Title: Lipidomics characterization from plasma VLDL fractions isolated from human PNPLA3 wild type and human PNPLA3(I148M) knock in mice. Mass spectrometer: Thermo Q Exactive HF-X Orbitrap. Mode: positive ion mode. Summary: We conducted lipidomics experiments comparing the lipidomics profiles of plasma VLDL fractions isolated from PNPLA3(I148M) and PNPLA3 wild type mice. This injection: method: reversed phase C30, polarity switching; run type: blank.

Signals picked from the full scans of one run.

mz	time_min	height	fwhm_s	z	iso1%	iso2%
275.1232	13.88	2.4e5	147	-	-	-
294.2274	13.88	1.5e5	20	-	-	-
256.1906	13.88	1.4e5	19	-	-	-
288.9217	13.91	2.7e5	333	-	-	-
220.9345	13.91	1.5e5	21	-	-	-
294.9388	13.91	1.4e5	12	-	-	-
480.4596	13.91	1.3e5	18	-	-	-
504.4966	13.91	1.2e5	11	-	-	-
551.5420	13.93	1.3e5	13	-	-	-
268.1021	13.93	1.2e5	25	-	-	-
297.1670	13.94	1.5e5	51	-	-	-
228.1166	13.94	1.3e5	10	-	-	-
293.2697	13.94	1.3e5	8	-	-	-
221.1758	13.96	1.8e5	63	-	-	-
408.3321	13.96	1.5e5	19	-	-	-
230.1751	13.96	1.5e5	11	-	-	-
265.2384	13.96	1.5e5	4	-	-	-
214.1801	13.96	1.3e5	15	-	-	-
634.6329	13.96	1.2e5	8	-	-	-
691.5988	13.97	2.0e5	13	-	-	-
315.1223	13.97	1.7e5	20	-	-	-
407.3349	13.97	1.3e5	38	-	-	-
306.0311	13.99	2.3e5	141	-	-	-
270.2425	13.99	1.7e5	142	-	-	-
209.1648	13.99	1.2e5	11	-	-	-
291.2536	13.99	1.2e5	12	-	-	-
283.1876	14.00	1.4e5	8	-	-	-
519.5224	14.00	1.3e5	9	-	-	-
285.1668	14.02	2.8e5	108	-	-	-
564.5550	14.02	1.9e5	15	-	-	-
747.5234	14.02	1.6e5	12	-	-	-
309.1671	14.02	1.3e5	12	-	-	-
521.4859	14.03	2.4e5	191	-	-	-
834.6151	14.03	1.3e5	25	-	-	-
219.0857	14.03	1.2e5	7	-	-	-
604.5494	14.05	2.6e5	21	-	-	-
738.5882	14.05	1.4e5	11	-	-	-
338.2174	14.05	1.2e5	12	-	-	-
518.5140	14.06	2.1e5	30	-	-	-
230.1750	14.08	1.4e5	20	-	-	-
561.5175	14.08	1.3e5	16	-	-	-
430.3641	14.08	1.3e5	8	-	-	-
689.5244	14.08	1.2e5	6	-	-	-
339.2139	14.08	1.2e5	9	-	-	-
265.1656	14.09	2.0e5	140	-	-	-
740.5776	14.09	1.9e5	10	-	-	-
244.1403	14.09	1.6e5	28	-	-	-
204.1173	14.09	1.6e5	14	-	-	-
255.0748	14.09	1.5e5	42	-	-	-
617.6343	14.09	1.4e5	14	-	-	-
240.1805	14.09	1.4e5	9	-	-	-
226.0120	14.09	1.4e5	22	-	-	-
751.6320	14.12	1.6e5	15	-	-	-
562.5751	14.13	1.5e5	27	-	-	-
252.1807	14.15	2.2e5	368	-	-	-
540.5170	14.15	1.5e5	28	-	-	-
634.6326	14.15	1.3e5	6	-	-	-
270.1557	14.15	1.2e5	9	-	-	-
381.1493	14.15	1.2e5	19	-	-	-
509.4942	14.16	2.9e5	87	-	-	-
281.1219	14.16	1.9e5	123	-	-	-
551.2407	14.16	1.7e5	53	-	-	-
759.6733	14.16	1.7e5	29	-	-	-
214.0498	14.16	1.5e5	34	-	-	-
461.4464	14.16	1.4e5	15	-	-	-
681.5932	14.16	1.2e5	11	-	-	-
537.5261	14.18	1.7e5	43	-	-	-
576.5560	14.18	1.7e5	30	-	-	-
519.4889	14.18	1.7e5	33	-	-	-
719.6501	14.18	1.4e5	10	-	-	-
645.4984	14.18	1.4e5	10	-	-	-
593.5654	14.18	1.3e5	7	-	-	-
212.1757	14.18	1.2e5	7	-	-	-
407.3345	14.20	1.4e5	7	-	-	-
281.1721	14.20	1.4e5	11	-	-	-
221.1759	14.20	1.3e5	9	-	-	-
393.3384	14.21	2.2e5	19	-	-	-
233.1535	14.21	1.8e5	18	-	-	-
496.3847	14.21	1.7e5	15	-	-	-
453.3982	14.21	1.2e5	6	-	-	-
550.6286	14.22	3.2e5	6	-	-	-
231.1350	14.22	1.6e5	24	-	-	-
302.3052	14.22	1.6e5	46	-	-	-
269.1606	14.22	1.5e5	14	-	-	-
225.1960	14.22	1.2e5	7	-	-	-
565.5348	14.24	2.1e5	153	-	-	-
283.2126	14.24	1.8e5	13	-	-	-
277.2019	14.24	1.4e5	5	-	-	-
265.0906	14.24	1.4e5	13	-	-	-
307.2488	14.24	1.4e5	17	-	-	-
229.1045	14.24	1.3e5	17	-	-	-
255.1449	14.24	1.3e5	10	-	-	-
325.1981	14.25	2.1e5	285	-	-	-
231.1591	14.25	1.4e5	42	-	-	-
205.0748	14.25	1.3e5	22	-	-	-
256.0867	14.25	1.3e5	11	-	-	-
213.1709	14.27	1.8e5	18	-	-	-
280.0966	14.27	1.8e5	20	-	-	-
761.6712	14.27	1.5e5	10	-	-	-
743.6777	14.27	1.4e5	19	-	-	-
240.1705	14.27	1.3e5	18	-	-	-
293.2086	14.27	1.3e5	9	-	-	-
537.3949	14.28	4.2e5	12	1	36	-
455.3772	14.28	1.9e5	32	-	-	-
204.1173	14.28	1.9e5	11	-	-	-
256.1906	14.28	1.7e5	12	-	-	-
532.4397	14.28	1.7e5	10	-	-	-
248.1352	14.28	1.6e5	4	-	-	-
323.1824	14.28	1.6e5	42	-	-	-
226.1297	14.28	1.6e5	54	-	-	-
578.5152	14.28	1.6e5	18	-	-	-
740.5789	14.28	1.5e5	12	-	-	-
454.2930	14.28	1.3e5	7	-	-	-
309.1304	14.30	1.5e5	26	-	-	-
268.1020	14.30	1.4e5	17	-	-	-
675.6587	14.30	1.4e5	8	-	-	-
437.1934	14.30	1.3e5	27	-	-	-
293.2696	14.30	1.3e5	11	-	-	-
224.1501	14.31	1.4e5	5	-	-	-
351.3296	14.33	2.3e5	35	-	-	-
424.4510	14.33	2.0e5	12	-	-	-
210.1601	14.33	1.9e5	88	-	-	-
279.1812	14.33	1.8e5	362	-	-	-
689.5242	14.33	1.6e5	10	-	-	-
740.7010	14.33	1.6e5	14	-	-	-
240.1529	14.33	1.5e5	23	-	-	-
223.0698	14.33	1.3e5	10	-	-	-
409.1980	14.33	1.2e5	5	-	-	-
237.0959	14.34	2.4e5	64	-	-	-
226.0991	14.34	1.8e5	78	-	-	-
726.6107	14.34	1.6e5	22	-	-	-
266.1474	14.34	1.6e5	7	-	-	-
453.3978	14.34	1.4e5	5	-	-	-
251.1252	14.34	1.3e5	10	-	-	-
452.3579	14.36	1.8e5	6	-	-	-
337.2343	14.36	1.6e5	21	-	-	-
559.5185	14.37	3.8e5	15	-	-	-
523.5099	14.37	1.6e5	7	-	-	-
476.3067	14.37	1.5e5	9	-	-	-
407.3346	14.37	1.3e5	7	-	-	-
589.6031	14.39	2.5e5	102	-	-	-
311.2557	14.39	2.0e5	169	-	-	-
356.2852	14.40	1.8e5	24	-	-	-
1146.3280	14.42	2.9e5	5	-	-	-
776.5746	14.42	2.1e5	39	-	-	-
203.1390	14.42	1.8e5	42	-	-	-
634.6329	14.42	1.5e5	10	-	-	-
294.9386	14.42	1.5e5	11	-	-	-
1147.3282	14.43	4.1e5	5	1	76	50
227.1865	14.43	2.5e5	206	-	-	-
786.6845	14.43	2.2e5	80	-	-	-
719.6492	14.43	2.1e5	12	-	-	-
327.1775	14.43	2.0e5	49	-	-	-
504.4973	14.43	1.7e5	15	-	-	-
249.1705	14.45	1.9e5	100	-	-	-
207.1492	14.45	1.5e5	5	-	-	-
707.4916	14.46	2.3e5	34	-	-	-
242.0346	14.46	2.2e5	108	-	-	-
759.6723	14.46	2.0e5	11	-	-	-
645.4980	14.46	2.0e5	31	-	-	-
512.3010	14.46	1.8e5	34	-	-	-
266.1727	14.46	1.7e5	93	-	-	-
496.3847	14.46	1.6e5	11	-	-	-
319.2841	14.47	2.3e5	97	-	-	-
268.1396	14.47	2.3e5	213	-	-	-
747.5235	14.47	2.2e5	34	-	-	-
252.9091	14.47	2.1e5	12	-	-	-
245.9711	14.49	4.4e5	8	2	42	-
246.2138	14.49	4.0e5	10	-	-	-
1053.9281	14.49	3.9e5	8	1	57	-
998.8864	14.49	3.7e5	9	1	76	-
246.2218	14.49	3.6e5	6	-	-	-
224.8389	14.49	3.4e5	12	-	-	-
1113.9685	14.49	2.9e5	8	-	-	-
251.4585	14.49	2.8e5	9	-	-	-
1085.9599	14.49	2.3e5	7	1	70	-
232.1544	14.49	2.3e5	368	-	-	-
241.1294	14.49	2.2e5	201	-	-	-
251.7098	14.49	2.1e5	8	-	-	-
420.3317	14.49	2.0e5	12	-	-	-
689.5239	14.49	1.9e5	17	-	-	-
251.7168	14.49	1.9e5	5	-	-	-
313.9960	14.49	1.6e5	11	-	-	-
1096.9709	14.50	3.5e5	8	1	79	80
1056.9636	14.50	3.3e5	6	-	-	-
1023.9649	14.50	3.1e5	6	-	-	-
1112.9657	14.50	2.6e5	9	-	-	-
251.4662	14.50	2.3e5	9	-	-	-
1021.9596	14.50	2.1e5	7	-	-	-
519.5244	14.50	2.1e5	9	-	-	-
701.5825	14.50	2.1e5	6	-	-	-
681.5956	14.50	2.1e5	14	-	-	-
725.6882	14.50	1.8e5	17	-	-	-
554.5325	14.50	1.8e5	5	-	-	-
315.1222	14.50	1.7e5	27	-	-	-
333.2394	14.50	1.5e5	9	-	-	-
559.5564	14.52	1.7e5	22	-	-	-
204.1593	14.52	1.6e5	5	-	-	-
1051.9710	14.53	3.2e5	9	1	95	-
219.1450	14.53	2.3e5	153	-	-	-
